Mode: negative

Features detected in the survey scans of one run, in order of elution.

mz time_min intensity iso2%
784.150 4.77 6.1e0 -
907.341 4.78 6.1e0 -
585.195 4.79 2.6e1 -
544.000 4.79 5.1e1 -
552.041 4.79 3.7e1 -
137.006 4.79 3.4e1 -
486.054 4.79 2.2e1 -
925.294 4.79 6.1e0 -
517.060 4.80 5.2e1 -
193.049 4.80 3.5e1 -
604.049 4.80 2.4e1 -
558.058 4.80 2.3e1 -
597.099 4.80 2.3e1 -
546.003 4.80 2.2e1 -
661.994 4.80 1.8e1 -
195.064 4.80 1.7e1 -
605.060 4.80 1.5e1 -
612.049 4.80 1.4e1 -
816.189 4.80 7.1e0 -
517.068 4.81 5.2e1 -
976.190 4.81 1.4e1 -
118.994 4.82 8.1e0 -
145.932 4.82 7.3e0 -
753.225 4.83 6.1e1 -
103.921 4.87 1.1e1 -
770.036 4.89 4.5e1 -
193.044 4.89 4.1e1 -
617.054 4.89 3.2e1 -
786.004 4.89 2.3e1 -
115.920 4.89 2.1e1 -
174.831 4.89 1.1e1 -
807.305 4.90 6.4e1 -
455.037 4.90 4.5e1 -
747.058 4.90 4.2e1 -
501.915 4.90 3.5e1 -
442.962 4.90 3.2e1 -
800.104 4.90 3.2e1 -
562.140 4.90 3.1e1 -
764.055 4.90 3.0e1 -
480.004 4.90 2.9e1 -
